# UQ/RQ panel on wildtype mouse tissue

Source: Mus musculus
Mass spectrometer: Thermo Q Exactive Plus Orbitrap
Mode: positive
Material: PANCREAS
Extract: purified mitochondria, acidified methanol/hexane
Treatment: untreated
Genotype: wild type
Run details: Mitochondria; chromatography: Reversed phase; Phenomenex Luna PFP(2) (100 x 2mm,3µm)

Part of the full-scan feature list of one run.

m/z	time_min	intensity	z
829.623	4.50	6.5e4	-
851.590	4.50	4.6e4	-
880.747	4.50	3.7e4	-
966.769	4.50	3.2e4	-
647.524	4.50	2.8e4	-
776.557	4.52	7.3e4	-
767.659	4.52	6.0e4	-
630.450	4.52	4.7e4	-
973.753	4.52	3.1e4	-
941.728	4.53	6.2e4	-
869.688	4.53	5.5e4	-
767.674	4.53	5.2e4	-
885.718	4.53	5.2e4	-
821.559	4.53	5.2e4	-
727.595	4.53	5.2e4	-
793.677	4.53	5.0e4	-
764.537	4.53	3.9e4	-
748.659	4.53	3.1e4	-
765.522	4.53	3.0e4	-
944.736	4.53	2.8e4	-
611.513	4.53	2.4e4	-
632.970	4.53	2.3e4	-
815.664	4.54	8.4e4	-
926.773	4.54	8.1e4	1
857.668	4.54	6.9e4	-
755.603	4.54	6.4e4	-
645.975	4.54	5.9e4	-
781.547	4.54	5.9e4	-
871.692	4.54	5.8e4	-
919.710	4.54	5.4e4	-
921.737	4.54	5.0e4	-
917.706	4.54	4.6e4	-
899.758	4.54	4.2e4	-
955.227	4.54	4.0e4	-
913.725	4.54	3.9e4	-
929.746	4.54	3.7e4	-
855.705	4.54	3.4e4	-
748.645	4.54	3.3e4	-
792.557	4.54	3.3e4	-
687.394	4.54	3.2e4	-
934.729	4.54	2.7e4	-
967.771	4.54	2.6e4	-
757.463	4.54	2.5e4	-
840.566	4.54	2.1e4	-
895.733	4.55	7.0e4	1
856.659	4.55	6.8e4	-
914.751	4.55	5.2e4	-
775.580	4.55	4.6e4	-
820.719	4.55	4.4e4	-
863.601	4.55	3.3e4	-
972.765	4.55	3.2e4	-
945.730	4.55	3.1e4	-
670.410	4.55	2.5e4	-
812.639	4.56	8.1e4	-
669.544	4.56	7.7e4	-
794.698	4.56	7.2e4	-
722.494	4.56	7.0e4	-
710.642	4.56	6.6e4	-
898.769	4.56	6.4e4	-
756.625	4.56	6.2e4	-
897.745	4.56	5.7e4	-
828.665	4.56	5.5e4	-
668.620	4.56	5.0e4	-
859.674	4.56	5.0e4	-
671.565	4.56	4.4e4	-
894.746	4.56	4.2e4	-
948.757	4.56	3.6e4	-
974.760	4.56	3.5e4	-
645.343	4.56	3.5e4	-
930.727	4.56	3.5e4	-
651.621	4.56	3.4e4	-
704.612	4.56	3.2e4	-
996.800	4.56	3.1e4	-
903.681	4.56	2.8e4	-
739.500	4.56	2.8e4	-
693.616	4.56	2.7e4	-
925.765	4.56	2.4e4	-
696.611	4.57	7.7e4	-
708.633	4.57	6.7e4	1
707.501	4.57	6.4e4	-
858.657	4.57	6.4e4	-
910.772	4.57	6.0e4	-
952.785	4.57	5.9e4	-
846.649	4.57	5.5e4	-
740.620	4.57	5.4e4	-
868.746	4.57	5.1e4	-
742.615	4.57	5.0e4	-
738.654	4.57	5.0e4	1
936.770	4.57	5.0e4	-
871.719	4.57	4.8e4	-
606.555	4.57	4.8e4	-
820.700	4.57	4.2e4	1
753.515	4.57	4.0e4	-
776.669	4.57	3.8e4	1
751.529	4.57	3.7e4	-
904.696	4.57	3.5e4	-
809.702	4.57	3.2e4	-
723.655	4.57	3.2e4	-
782.689	4.57	3.2e4	-
854.744	4.57	3.1e4	-
980.812	4.57	3.0e4	-
933.694	4.57	2.6e4	-
735.646	4.57	2.5e4	-
992.753	4.57	2.4e4	-
932.732	4.57	2.3e4	-
680.611	4.58	8.4e4	1
866.734	4.58	7.6e4	1
808.712	4.58	7.1e4	-
801.659	4.58	4.3e4	-
834.713	4.58	3.8e4	-
887.684	4.58	3.7e4	-
649.590	4.58	3.3e4	-
879.753	4.58	2.2e4	-
646.336	4.58	2.1e4	-
722.666	4.59	6.0e4	-
718.545	4.59	5.2e4	-
724.646	4.59	4.9e4	-
755.629	4.59	3.5e4	-
737.672	4.59	2.7e4	-
608.504	4.60	6.6e4	-
810.709	4.60	5.7e4	-
978.788	4.60	4.0e4	1
886.681	4.60	3.1e4	-
977.791	4.60	3.0e4	-
929.733	4.60	2.8e4	-
717.413	4.60	2.4e4	1
613.521	4.60	2.1e4	-
908.757	4.61	5.6e4	-
827.692	4.61	4.2e4	-
924.642	4.61	4.1e4	-
934.764	4.61	3.6e4	-
857.684	4.61	3.5e4	-
735.526	4.61	3.2e4	-
796.684	4.61	3.0e4	-
791.688	4.61	2.3e4	-
704.515	4.61	2.2e4	-
768.667	4.61	2.0e4	-
668.609	4.62	7.1e4	-
650.610	4.62	5.4e4	-
611.460	4.62	4.6e4	-
883.724	4.62	2.7e4	-
822.715	4.63	8.5e4	-
730.582	4.63	4.0e4	-
678.607	4.63	4.0e4	-
925.776	4.63	3.0e4	-
743.432	4.63	2.9e4	1
704.617	4.63	2.3e4	-
683.537	4.63	2.3e4	-
808.567	4.64	6.9e4	-
688.623	4.64	6.2e4	-
665.616	4.64	6.2e4	-
807.544	4.64	6.1e4	-
858.669	4.64	5.9e4	-
835.572	4.64	5.9e4	-
863.612	4.64	5.5e4	-
609.575	4.64	4.3e4	-
828.696	4.64	4.1e4	-
924.785	4.64	4.0e4	-
930.745	4.64	3.7e4	2
841.693	4.64	3.2e4	-
856.688	4.64	2.5e4	-
692.619	4.64	2.5e4	-
878.753	4.64	2.4e4	-
944.746	4.65	8.5e4	-
647.989	4.65	7.5e4	1
926.783	4.65	6.9e4	1
957.250	4.65	6.7e4	1
652.602	4.65	6.4e4	1
634.982	4.65	5.7e4	1
780.696	4.65	5.0e4	-
669.414	4.65	4.0e4	-
943.745	4.65	4.0e4	-
796.524	4.65	3.4e4	-
851.603	4.66	6.9e4	-
631.464	4.66	6.3e4	-
634.454	4.66	6.2e4	-
748.540	4.66	4.1e4	-
798.680	4.66	4.1e4	-
639.581	4.66	3.4e4	-
790.567	4.66	3.0e4	-
982.800	4.66	2.2e4	-
800.634	4.67	6.3e4	-
722.653	4.67	5.9e4	-
742.629	4.67	5.4e4	-
846.665	4.67	4.3e4	-
746.655	4.67	3.8e4	-
860.660	4.67	3.3e4	-
853.620	4.67	2.2e4	-
872.723	4.68	8.3e4	1
753.532	4.69	7.8e4	-
616.463	4.69	3.9e4	-
776.560	4.70	8.3e4	-
836.716	4.70	5.5e4	-
644.491	4.70	5.1e4	-
600.471	4.71	5.2e4	-
850.375	4.71	5.1e4	-
781.562	4.71	4.6e4	-
926.749	4.71	4.5e4	-
795.700	4.71	4.0e4	-
647.427	4.72	8.4e4	-
796.542	4.72	8.3e4	-
606.385	4.72	8.2e4	-
713.446	4.72	7.4e4	-
666.343	4.72	5.8e4	-
670.417	4.72	5.8e4	-
827.622	4.72	5.3e4	-
855.332	4.72	4.8e4	-
752.945	4.72	4.4e4	-
819.590	4.73	8.2e4	-
809.363	4.73	7.4e4	-
744.559	4.73	6.9e4	-
810.359	4.73	6.9e4	-
809.579	4.73	5.2e4	-
818.468	4.73	5.0e4	-
768.545	4.73	4.8e4	-
778.568	4.73	4.6e4	-
812.352	4.73	4.5e4	-
980.792	4.73	3.9e4	-
920.720	4.74	7.2e4	-
735.658	4.74	3.9e4	-
907.711	4.75	8.4e4	-
861.626	4.75	8.4e4	-
611.465	4.75	2.4e4	-
862.629	4.76	7.9e4	-
600.559	4.76	7.5e4	1
934.739	4.76	7.1e4	-
636.596	4.76	5.1e4	-
820.589	4.76	4.8e4	-
842.659	4.76	4.8e4	-
658.602	4.77	7.9e4	-
613.472	4.77	5.6e4	-
614.482	4.77	4.9e4	-
606.589	4.77	4.3e4	-
777.555	4.77	4.0e4	-
760.208	4.77	3.8e4	-
922.740	4.77	3.8e4	-
750.668	4.77	3.7e4	-
624.601	4.77	3.7e4	-
735.537	4.77	3.0e4	-
817.459	4.78	7.5e4	-
716.637	4.78	5.1e4	-
927.739	4.78	3.9e4	-
857.690	4.78	3.8e4	-
929.747	4.78	3.5e4	-
820.724	4.78	3.5e4	-
896.743	4.78	3.4e4	-
773.584	4.78	2.8e4	-
939.752	4.78	2.6e4	-
605.402	4.78	2.3e4	-
690.519	4.78	2.2e4	-
740.628	4.78	2.1e4	-
812.687	4.79	8.3e4	1
625.481	4.79	5.4e4	1
894.720	4.79	5.0e4	-
947.776	4.79	5.0e4	-
822.724	4.79	3.9e4	-
807.579	4.79	3.2e4	-
796.675	4.79	3.0e4	-
802.659	4.79	2.6e4	-
892.710	4.80	7.9e4	-
794.704	4.80	6.1e4	-
926.757	4.80	6.1e4	-
730.568	4.80	5.5e4	-
770.560	4.80	5.5e4	1
894.741	4.80	5.0e4	-
960.283	4.80	4.6e4	-
746.560	4.80	4.5e4	-
780.562	4.80	3.8e4	-
801.626	4.80	3.3e4	-
946.755	4.80	3.3e4	-
818.608	4.80	2.9e4	-
834.601	4.81	8.5e4	-
703.542	4.81	7.9e4	-
747.566	4.81	6.5e4	-
921.741	4.81	6.3e4	-
799.467	4.81	6.0e4	1
628.881	4.81	5.9e4	-
734.558	4.81	5.8e4	-
895.733	4.81	5.5e4	-
749.532	4.81	5.2e4	-
704.526	4.81	4.9e4	-
902.701	4.81	4.7e4	-
633.481	4.81	4.1e4	-
817.642	4.81	4.1e4	-
947.756	4.81	4.0e4	-
911.721	4.81	3.9e4	-
635.466	4.81	3.6e4	-
658.507	4.81	3.6e4	-
688.618	4.81	3.5e4	-
923.752	4.81	3.3e4	-
903.727	4.81	3.3e4	-
774.684	4.81	3.2e4	-
720.645	4.81	3.1e4	-
624.486	4.81	3.1e4	-
953.762	4.81	3.0e4	-
832.637	4.81	2.9e4	-
693.454	4.81	2.9e4	-
851.745	4.81	2.8e4	-
961.776	4.81	2.4e4	-
611.491	4.81	2.2e4	-
791.542	4.82	6.4e4	-
705.512	4.82	5.6e4	-
716.540	4.82	3.8e4	-
909.749	4.82	3.7e4	-
696.639	4.82	3.4e4	-
919.708	4.82	3.3e4	-
807.712	4.82	3.2e4	-
619.532	4.82	2.9e4	-
885.704	4.82	2.9e4	-
854.584	4.82	2.7e4	-
861.490	4.82	2.5e4	-
868.716	4.82	2.4e4	-
655.381	4.82	2.2e4	-
694.493	4.83	7.1e4	-
607.539	4.83	6.6e4	-
687.453	4.83	4.3e4	-
794.593	4.83	4.2e4	-
913.722	4.83	4.2e4	-
688.504	4.83	3.7e4	-
899.731	4.83	3.5e4	-
652.616	4.83	3.2e4	-
940.759	4.83	2.3e4	-
828.655	4.84	8.3e4	1
806.728	4.84	6.2e4	-
722.659	4.84	5.8e4	1
848.742	4.84	5.7e4	-
644.603	4.84	5.1e4	-
698.606	4.84	4.9e4	-
778.705	4.84	3.9e4	-
822.751	4.84	3.3e4	-
772.615	4.84	3.1e4	-
724.627	4.84	3.1e4	-
693.660	4.84	2.4e4	-
881.755	4.84	2.3e4	-
678.622	4.84	2.2e4	-
739.638	4.84	2.1e4	-
713.483	4.85	4.9e4	1
869.715	4.85	4.1e4	1
712.489	4.85	3.9e4	-
706.520	4.85	3.9e4	-
738.658	4.85	3.9e4	-
710.657	4.85	3.5e4	-
808.727	4.85	3.5e4	-
879.600	4.85	3.4e4	-
626.595	4.85	3.1e4	-
780.702	4.85	3.0e4	-
873.687	4.85	3.0e4	-
856.689	4.85	2.7e4	-
938.763	4.85	2.4e4	-
714.626	4.85	2.3e4	-
734.680	4.85	2.3e4	-
972.753	4.85	2.2e4	-
624.608	4.86	5.8e4	-
844.645	4.86	4.4e4	-
861.644	4.86	4.4e4	-
775.565	4.86	4.0e4	-
893.694	4.86	3.9e4	-
920.686	4.86	3.7e4	-
653.507	4.86	3.6e4	1
740.641	4.86	3.5e4	-
643.369	4.86	3.4e4	1
766.684	4.86	3.3e4	-
680.610	4.86	3.0e4	-
886.729	4.86	2.8e4	-
923.781	4.86	2.7e4	-
836.728	4.86	2.6e4	-
798.667	4.86	2.6e4	-
842.677	4.87	7.9e4	1
732.494	4.87	7.3e4	-
727.474	4.87	3.2e4	-
826.707	4.87	2.4e4	-
840.563	4.87	2.4e4	-
825.695	4.87	2.3e4	-
767.674	4.87	2.2e4	-
605.409	4.87	2.1e4	-
790.659	4.88	7.9e4	-
795.609	4.88	6.3e4	-
769.582	4.88	4.6e4	-
715.628	4.88	2.9e4	-
892.672	4.88	2.8e4	-
728.610	4.88	2.7e4	-
731.656	4.88	2.4e4	1
836.566	4.89	5.8e4	1
664.643	4.89	5.6e4	1
663.689	4.89	4.3e4	-
787.614	4.89	4.0e4	-
663.270	4.89	3.8e4	1
791.676	4.89	3.7e4	-
661.494	4.89	2.6e4	-
719.539	4.89	2.5e4	-
880.603	4.89	2.3e4	-
633.551	4.89	2.2e4	-
763.562	4.90	5.7e4	-
663.221	4.90	5.6e4	1
712.613	4.90	4.8e4	-
804.718	4.90	4.0e4	-
802.424	4.90	4.0e4	-
663.641	4.90	3.6e4	-
672.511	4.90	3.6e4	-
699.607	4.90	3.4e4	-
